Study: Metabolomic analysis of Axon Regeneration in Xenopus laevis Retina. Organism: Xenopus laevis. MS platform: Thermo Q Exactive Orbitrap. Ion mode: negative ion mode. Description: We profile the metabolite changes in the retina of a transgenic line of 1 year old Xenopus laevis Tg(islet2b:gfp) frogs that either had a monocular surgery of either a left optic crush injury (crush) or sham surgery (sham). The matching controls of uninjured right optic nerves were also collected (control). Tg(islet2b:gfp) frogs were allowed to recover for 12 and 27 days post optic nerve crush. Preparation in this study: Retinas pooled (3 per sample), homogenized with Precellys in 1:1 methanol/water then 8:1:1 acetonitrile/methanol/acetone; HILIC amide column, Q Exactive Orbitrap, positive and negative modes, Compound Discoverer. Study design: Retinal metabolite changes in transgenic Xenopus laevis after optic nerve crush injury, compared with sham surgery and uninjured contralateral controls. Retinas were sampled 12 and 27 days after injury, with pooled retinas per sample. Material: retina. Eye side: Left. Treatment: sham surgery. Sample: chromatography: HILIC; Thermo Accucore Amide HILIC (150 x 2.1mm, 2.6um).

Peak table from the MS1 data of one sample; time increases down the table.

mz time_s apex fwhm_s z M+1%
316.9479 191 1.0e4 9 - -
138.8591 191 8.4e3 8 - -
146.9376 191 7.2e3 6 - -
264.9346 191 5.6e3 14 - -
196.9464 191 5.5e3 13 - -
325.1845 191 4.7e3 8 - -
249.9420 191 4.4e3 6 - -
298.9430 191 3.5e3 9 - -
311.1688 191 3.4e3 23 - -
159.8685 191 3.0e3 22 - -
318.0872 191 2.4e3 25 - -
339.2001 191 2.2e3 25 - -
265.8510 191 1.9e3 15 - -
226.9782 191 1.8e3 36 - -
108.9344 191 1.4e3 7 - -
850.5608 191 1.4e3 6 - -
190.9278 192 3.3e4 5 - -
187.8603 193 2.5e4 3 - -
68.9944 193 1.3e4 9 - -
214.0214 193 1.3e4 7 - -
189.9309 193 1.3e4 8 - -
197.0311 193 7.3e3 13 - -
118.0134 193 6.8e3 10 - -
155.9696 193 6.7e3 6 - -
187.0022 193 5.9e3 6 - -
185.0215 193 5.6e3 6 - -
126.9348 193 5.1e3 26 - -
135.0037 193 4.7e3 9 - -
236.9844 193 4.2e3 16 - -
245.9472 193 3.8e3 7 - -
107.9846 193 3.4e3 12 - -
188.9325 193 3.0e3 20 - -
88.0027 193 3.0e3 8 - -
265.0191 193 2.6e3 9 - -
296.9564 193 2.4e3 4 - -
157.9667 193 2.2e3 27 - -
122.9746 193 2.1e3 8 - -
195.0504 193 1.9e3 27 - -
188.9992 193 1.7e3 20 - -
135.0189 193 1.6e3 18 - -
107.9926 194 2.4e4 13 - -
234.9874 194 1.4e4 8 - -
217.8652 194 1.7e3 30 - -
87.7068 194 1.6e3 4 - -
87.7120 195 1.9e3 10 - -
144.9908 196 1.3e4 17 - -
194.9880 196 7.6e3 17 - -
91.0111 196 3.0e3 8 - -
91.0254 196 3.0e3 8 - -
89.0231 196 2.5e3 18 - -
208.9874 196 2.4e3 10 - -
182.9879 196 2.1e3 44 - -
84.9499 199 2.3e4 4 - -
87.7126 199 1.7e3 14 - -
190.9278 200 4.1e4 8 - -
187.8603 200 3.0e4 4 - -
135.0302 200 2.6e4 4 - -
186.1030 200 1.7e4 7 - -
231.9314 200 1.6e4 12 - -
178.8147 200 1.4e4 4 - -
146.9377 200 1.1e4 4 - -
173.0843 200 1.1e4 4 - -
172.8671 200 1.1e4 8 - -
129.9747 200 9.4e3 4 - -
123.9009 200 9.0e3 13 - -
332.9221 200 4.8e3 19 - -
267.9529 200 3.5e3 26 - -
246.1247 200 3.3e3 4 - -
146.9650 200 3.2e3 8 - -
258.9159 200 2.2e3 35 - -
209.0613 200 2.0e3 10 - -
87.7111 200 1.8e3 18 - -
118.0035 200 1.8e3 18 - -
127.8962 200 1.6e3 24 - -
224.0771 200 1.5e3 18 - -
201.1221 202 2.1e3 12 - -
150.9406 203 2.1e3 21 - -
789.3956 203 1.5e3 17 - -
128.9585 204 3.3e4 4 - -
180.9723 204 3.0e4 4 - -
105.0181 204 1.9e4 4 - -
248.9604 204 1.9e4 8 - -
421.2268 204 1.4e4 4 - -
102.9556 204 9.0e3 6 - -
192.0507 204 2.3e3 21 - -
260.1405 204 2.3e3 19 - -
172.9405 204 2.2e3 6 - -
87.7118 204 1.6e3 20 - -
144.8939 204 1.4e3 8 - -
87.7115 205 2.2e3 32 - -
345.1835 206 1.9e3 13 - -
259.8163 207 1.1e4 5 - -
235.9259 207 5.7e3 8 - -
174.0939 207 3.8e3 13 - -
215.1379 207 2.5e3 34 - -
257.8192 208 3.4e4 5 - -
255.8221 208 3.3e4 5 - -
187.8603 208 2.7e4 4 - -
136.8609 208 2.3e4 8 - -
155.8732 208 1.6e4 4 - -
186.1030 208 1.4e4 5 - -
198.8078 208 1.3e4 5 - -
138.8591 208 8.7e3 3 - -
157.8716 208 6.6e3 4 - -
179.9020 208 5.5e3 13 - -
182.8960 208 5.3e3 3 - -
221.8002 208 5.0e3 16 - -
219.8550 208 4.8e3 5 - -
298.0965 208 4.6e3 12 - -
166.8323 208 4.6e3 5 - -
172.0915 208 3.9e3 7 - -
172.0832 208 3.7e3 6 - -
128.9318 208 3.7e3 9 - -
156.0558 208 3.5e3 6 - -
125.8980 208 2.8e3 8 - -
293.0893 208 2.1e3 22 - -
126.9039 208 1.6e3 15 - -
87.7086 208 1.6e3 10 - -
180.8129 208 1.6e3 7 - -
223.7982 209 4.1e3 8 - -
169.8329 211 1.4e3 23 - -
193.8150 212 4.0e4 4 - -
187.8603 212 3.7e4 4 - -
180.9723 212 3.0e4 4 - -
189.8574 212 2.6e4 6 - -
128.9585 212 2.4e4 4 - -
180.8989 212 1.8e4 4 - -
248.9604 212 1.8e4 4 - -
189.9309 212 1.8e4 4 - -
196.8108 212 1.6e4 4 - -
259.8163 212 1.6e4 4 - -
421.2268 212 1.4e4 4 - -
144.9908 212 1.4e4 8 - -
236.0868 212 1.3e4 4 - -
107.9926 212 1.3e4 6 - -
160.8428 212 1.3e4 4 - -
231.9314 212 1.2e4 4 - -
316.9480 212 1.0e4 4 - -
129.9747 212 9.3e3 4 - -
137.0081 212 8.6e3 4 - -
102.9556 212 8.3e3 7 - -
194.9880 212 7.1e3 30 - -
203.7985 212 7.1e3 4 - -
157.8702 212 4.2e3 5 - -
305.9633 212 3.6e3 8 - -
191.8545 212 3.5e3 8 - -
125.8991 212 3.3e3 26 - -
126.8799 212 3.0e3 4 - -
224.8266 212 2.9e3 8 - -
185.8650 212 2.9e3 8 - -
245.7523 212 2.0e3 9 - -
214.8795 212 1.9e3 9 - -
197.8892 212 1.8e3 20 - -
368.0841 212 1.8e3 16 - -
187.8605 213 1.2e4 7 - -
225.7955 213 2.1e3 29 - -
187.8604 217 2.7e4 6 - -
189.8574 217 1.7e4 5 - -
190.9279 218 3.3e4 7 - -
257.8192 218 3.2e4 5 - -
255.8221 218 2.9e4 5 - -
180.9724 218 2.6e4 5 - -
151.0252 218 2.6e4 5 - -
136.8609 218 2.4e4 7 - -
207.8363 218 2.3e4 5 - -
421.2269 218 1.6e4 5 1 22
107.9926 218 1.4e4 6 - -
189.9310 218 1.3e4 6 - -
158.8458 218 1.2e4 7 - -
231.9314 218 1.1e4 7 - -
138.8591 218 1.1e4 5 - -
259.8163 218 1.0e4 7 - -
172.8671 218 8.3e3 5 - -
219.0965 218 7.5e3 6 - -
178.8147 218 7.4e3 5 - -
157.8717 218 7.2e3 4 - -
129.9747 218 7.2e3 7 - -
268.0763 218 6.3e3 14 - -
146.9377 218 6.2e3 6 - -
384.9356 218 5.7e3 10 - -
219.8550 218 5.1e3 7 - -
182.8960 218 4.9e3 5 - -
196.9464 218 4.8e3 37 - -
221.8520 218 4.5e3 4 - -
235.9259 218 4.5e3 8 - -
118.9296 218 4.3e3 7 - -
238.9316 218 3.8e3 32 - -
204.9436 218 3.3e3 8 - -
128.9319 218 3.3e3 14 - -
155.9696 218 3.1e3 6 - -
159.8685 218 2.9e3 7 - -
140.9853 218 2.8e3 9 - -
117.0182 218 2.7e3 20 - -
126.8799 218 2.6e3 7 - -
174.0940 218 2.6e3 5 - -
146.9650 218 2.5e3 12 - -
500.2785 218 2.4e3 18 - -
171.0071 218 2.0e3 7 - -
277.1307 218 2.0e3 6 - -
258.8190 218 2.0e3 7 - -
321.1028 218 1.8e3 12 - -
263.1150 218 1.6e3 7 - -
167.8359 218 1.5e3 34 - -
87.7119 219 1.9e3 16 - -
94.9796 220 2.1e4 15 - -
525.2819 220 8.3e3 15 - -
173.0843 220 7.5e3 6 - -
234.9874 220 5.4e3 6 - -
118.0134 220 5.4e3 7 - -
332.9221 220 5.0e3 16 - -
228.9938 220 4.5e3 15 - -
182.0219 220 3.4e3 6 - -
300.0969 220 3.0e3 4 - -
245.9472 220 2.8e3 18 - -
307.9608 220 2.5e3 12 - -
156.0558 220 2.5e3 9 - -
232.1090 220 1.9e3 6 - -
311.1688 220 1.9e3 20 - -
126.9212 220 1.9e3 6 - -
119.9458 220 1.6e3 8 - -
230.0071 220 1.6e3 8 - -
98.9056 220 1.5e3 13 - -
789.3594 222 2.0e3 12 - -
130.9566 224 1.5e3 17 - -
180.9724 225 3.1e4 5 - -
248.9604 225 2.2e4 5 - -
258.0466 225 1.3e4 3 - -
316.9480 225 1.3e4 5 - -
498.2630 225 2.3e3 20 - -
524.2784 226 2.9e4 12 - -
190.9278 226 2.3e4 4 - -
128.9585 226 2.0e4 4 - -
144.9908 226 9.8e3 25 - -
105.0181 226 7.8e3 5 - -
264.9345 226 6.0e3 7 - -
158.9774 226 3.1e3 5 - -
400.9095 226 1.9e3 17 - -
260.1405 226 1.6e3 10 - -
88.0027 229 4.0e3 22 - -
613.3348 229 2.6e3 7 - -
789.3423 229 1.9e3 8 - -
180.9724 233 3.9e4 5 1 3
248.9604 233 3.1e4 3 - -
421.2268 233 1.4e4 5 - -
316.9479 233 1.3e4 4 - -
384.9356 233 9.6e3 4 - -
332.9221 233 5.3e3 6 - -
566.3466 233 5.0e3 5 - -
127.0002 233 2.8e3 20 - -
520.9104 233 2.4e3 8 - -
172.9405 233 2.1e3 14 - -
540.3310 233 2.1e3 23 - -
136.8620 234 3.0e4 4 - -
190.9278 234 2.4e4 4 - -
148.0064 234 1.0e4 4 - -
612.3310 234 7.7e3 5 - -
219.0966 234 4.0e3 6 - -
602.3024 234 2.8e3 5 - -
157.8715 234 2.1e3 6 - -
93.0066 235 1.8e4 3 - -
105.0181 235 1.4e4 4 - -
91.0000 238 3.5e3 8 - -
789.3980 238 1.8e3 18 - -
993.3093 240 1.6e3 7 - -
84.9499 242 3.5e4 4 - -
105.0181 242 2.0e4 4 - -
189.9309 242 1.4e4 4 - -
107.9926 242 1.3e4 9 - -
130.9558 242 3.0e3 9 - -
118.0134 242 2.8e3 13 - -
87.7071 242 2.2e3 7 - -
603.3059 242 1.9e3 13 - -
129.0182 242 1.5e3 10 - -
789.3713 245 1.4e3 6 - -
190.9278 246 2.8e4 6 - -
187.8602 246 1.1e4 4 - -
102.9556 246 7.4e3 7 - -
178.0172 246 2.7e3 9 - -
87.7126 246 1.5e3 17 - -
136.8620 247 3.7e4 5 - -
256.0495 247 3.4e4 5 1 10
189.9309 247 3.2e4 5 - -
128.9585 247 2.8e4 5 - -
170.8700 247 2.2e4 6 - -
150.0412 247 1.9e4 4 - -
180.8989 247 1.9e4 5 - -
136.8609 247 1.6e4 5 - -
172.8671 247 1.4e4 5 - -
179.9020 247 1.3e4 8 - -
421.2269 247 1.2e4 5 - -
148.0064 247 1.0e4 5 - -
384.9356 247 9.4e3 5 - -
158.9777 247 8.6e3 5 - -
231.9314 247 8.1e3 7 - -
146.9376 247 8.0e3 5 - -
129.9747 247 7.7e3 5 - -
151.0252 247 7.4e3 4 - -
174.9553 247 6.9e3 5 - -
171.8702 247 6.1e3 9 - -
145.9408 247 5.5e3 4 - -
170.9434 247 5.5e3 4 - -
238.9315 247 4.9e3 8 - -
204.9436 247 4.2e3 5 - -
135.9699 247 3.9e3 5 - -
235.9259 247 3.7e3 7 - -
267.0736 247 3.7e3 6 - -
182.0219 247 3.0e3 8 - -
126.9348 247 2.9e3 13 - -
114.0162 247 2.6e3 7 - -
125.8991 247 2.4e3 4 - -
150.9406 247 2.4e3 9 - -
303.0503 247 2.2e3 19 - -
178.8146 247 1.6e3 6 - -
316.9479 248 2.2e4 5 - -
137.0081 248 1.9e4 5 - -
189.8574 248 9.2e3 5 - -
186.0182 248 8.5e3 5 - -
196.0471 248 8.4e3 5 - -
264.9345 248 7.9e3 12 - -
196.9464 248 7.4e3 8 - -
182.8960 248 7.3e3 5 - -
332.9221 248 6.3e3 7 - -
452.9230 248 6.2e3 9 - -
123.9009 248 5.8e3 5 - -
127.0002 248 5.7e3 6 - -
126.8799 248 5.5e3 6 - -
181.8991 248 5.1e3 5 - -
104.9526 248 4.7e3 4 - -
196.8107 248 4.6e3 4 - -
118.9296 248 4.6e3 12 - -
257.9190 248 3.7e3 6 - -
249.9420 248 3.6e3 9 - -
520.9104 248 3.3e3 7 - -
381.1603 248 3.2e3 8 - -
325.1844 248 3.0e3 4 - -
172.9405 248 2.8e3 9 - -
265.8510 248 2.8e3 6 - -
267.8481 248 2.7e3 9 - -
192.9283 248 2.7e3 12 - -
119.9459 248 2.6e3 21 - -
188.9325 248 2.6e3 4 - -
247.8901 248 2.5e3 6 - -
203.9467 248 2.4e3 9 - -
146.9650 248 2.2e3 9 - -
120.9267 248 1.9e3 6 - -
174.8641 248 1.9e3 9 - -
87.7136 248 1.7e3 5 - -
87.7126 248 1.6e3 9 - -
313.0794 248 1.5e3 13 - -
134.8650 250 2.8e4 4 - -
259.8163 250 1.7e4 7 - -
188.0152 250 2.7e3 12 - -
148.9488 250 2.6e3 10 - -
135.9119 250 2.1e3 8 - -
219.8451 250 2.0e3 6 - -
87.7144 250 1.8e3 8 - -
193.8150 252 3.7e4 6 - -
198.8079 252 1.8e4 6 - -
82.9528 252 1.3e4 3 - -
219.8550 252 1.0e4 6 - -
221.8521 252 1.0e4 9 - -
166.0171 252 3.8e3 9 - -
215.8682 252 3.7e3 8 - -
195.8055 252 3.5e3 12 - -
131.9904 252 3.1e3 6 - -
164.8384 252 2.6e3 6 - -
157.8621 252 2.5e3 8 - -
87.7187 255 1.8e3 5 - -
87.7142 256 2.3e3 36 - -
121.9429 256 1.5e3 10 - -
209.8333 259 1.4e4 5 - -
221.8520 259 9.8e3 4 - -
219.8550 259 8.9e3 5 - -
186.0182 259 4.9e3 5 - -
174.9553 259 4.3e3 7 - -
223.8492 259 2.9e3 9 - -
177.8441 259 2.5e3 7 - -
118.9296 259 2.2e3 6 - -
182.0218 259 2.1e3 5 - -
117.9998 259 1.9e3 12 - -
72.9418 259 1.9e3 10 - -
87.7123 259 1.9e3 4 - -
211.8304 259 1.4e3 15 - -
207.8363 260 4.0e4 6 - -
132.8668 260 3.0e4 6 - -
158.8458 260 2.7e4 8 - -
193.8150 260 2.5e4 8 - -
163.8385 260 2.0e4 5 - -
257.8192 260 2.0e4 4 - -
255.8221 260 1.9e4 4 - -
568.2683 260 1.3e4 6 1 35
180.9724 260 1.3e4 5 - -
166.0171 260 7.1e3 5 - -
259.8163 260 6.6e3 4 - -
231.9314 260 5.7e3 5 - -
137.0081 260 5.1e3 6 - -
190.9279 260 4.4e3 4 - -
316.9480 260 4.4e3 6 - -
203.7986 260 4.3e3 9 - -
116.0028 260 3.7e3 4 - -
